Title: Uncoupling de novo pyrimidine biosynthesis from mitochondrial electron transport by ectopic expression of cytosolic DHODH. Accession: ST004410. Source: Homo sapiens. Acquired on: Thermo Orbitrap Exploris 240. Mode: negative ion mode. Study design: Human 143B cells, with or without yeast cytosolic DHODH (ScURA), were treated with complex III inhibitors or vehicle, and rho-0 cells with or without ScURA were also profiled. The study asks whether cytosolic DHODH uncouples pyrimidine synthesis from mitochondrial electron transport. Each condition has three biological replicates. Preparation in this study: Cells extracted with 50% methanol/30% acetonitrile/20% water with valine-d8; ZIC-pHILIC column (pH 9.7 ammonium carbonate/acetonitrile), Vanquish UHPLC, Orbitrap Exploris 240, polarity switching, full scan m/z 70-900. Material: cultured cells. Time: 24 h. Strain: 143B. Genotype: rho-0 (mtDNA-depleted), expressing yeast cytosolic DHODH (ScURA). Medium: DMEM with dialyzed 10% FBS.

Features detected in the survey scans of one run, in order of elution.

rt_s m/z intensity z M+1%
510 157.123 2.3e5 - -
510 67.454 2.1e5 - -
511 398.955 9.9e5 - -
511 508.987 8.3e5 - -
511 269.249 1.9e5 - -
512 356.999 2.6e5 - -
512 248.957 2.6e5 - -
512 380.026 2.4e5 - -
512 128.035 1.4e5 - -
513 613.140 7.2e5 - -
513 448.004 3.9e5 - -
513 596.020 3.6e5 - -
513 71.014 2.3e5 - -
513 338.995 2.2e5 - -
513 199.134 1.9e5 - -
514 726.033 1.8e5 - -
515 445.122 3.9e5 - -
516 315.012 9.2e5 - -
516 254.221 1.6e5 - -
517 233.078 2.7e5 - -
517 297.107 1.8e5 - -
518 166.996 3.6e5 - -
518 313.018 2.8e5 - -
520 60.999 6.4e5 - -
520 375.033 2.5e5 - -
520 594.025 2.1e5 - -
520 219.062 1.8e5 - -
520 121.041 1.7e5 - -
521 194.906 7.2e5 - -
521 244.940 5.6e5 - -
521 264.973 3.6e5 - -
521 118.952 1.5e5 - -
522 399.009 4.8e5 - -
522 328.937 3.8e5 - -
522 194.997 1.7e5 - -
522 193.035 1.7e5 - -
523 266.968 5.6e5 - -
523 532.841 3.9e5 - -
523 242.991 3.5e5 - -
524 523.999 4.4e5 - -
524 347.039 2.5e5 - -
524 82.030 2.3e5 - -
525 60.986 7.4e5 - -
525 61.000 5.0e5 - -
525 103.004 2.1e5 - -
526 297.244 4.0e5 - -
526 534.804 3.5e5 - -
526 308.058 2.0e5 - -
527 143.071 2.0e5 - -
528 880.784 4.5e5 - -
529 194.941 7.5e5 - -
530 782.807 7.8e5 - -
530 742.333 3.8e5 - -
530 68.996 2.1e5 - -
531 334.880 8.1e5 - -
531 226.863 7.8e5 - -
531 294.928 7.6e5 - -
531 254.913 5.7e5 - -
531 84.009 3.8e5 - -
531 446.819 2.5e5 - -
531 392.904 2.2e5 - -
532 840.309 5.6e5 - -
532 132.946 4.2e5 - -
532 255.237 3.5e5 - -
533 198.918 3.0e5 - -
534 791.321 7.2e5 - -
534 472.933 3.2e5 - -
534 255.237 2.9e5 - -
535 374.956 5.0e5 - -
535 232.990 3.2e5 - -
535 376.951 1.5e5 - -
536 259.022 9.9e5 - -
536 237.134 2.6e5 - -
537 135.018 1.1e6 - -
537 278.975 4.7e5 - -
537 356.999 4.7e5 - -
537 221.060 4.4e5 - -
537 269.249 1.7e5 - -
538 71.014 9.4e5 - -
538 276.980 8.5e5 - -
538 230.991 7.5e5 - -
538 570.910 4.7e5 - -
538 257.240 4.2e5 - -
538 72.993 3.1e5 - -
538 668.887 3.1e5 - -
539 608.836 6.3e5 - -
539 61.000 5.0e5 - -
539 706.813 3.7e5 - -
539 275.022 3.0e5 - -
539 116.007 1.9e5 - -
541 480.982 2.6e5 - -
542 266.968 1.3e6 - -
542 189.052 5.5e5 - -
542 281.249 3.0e5 - -
543 128.035 2.6e5 - -
543 157.087 2.2e5 - -
543 174.947 2.0e5 - -
543 199.000 1.5e5 - -
544 510.859 1.0e6 - -
544 60.987 6.3e5 - -
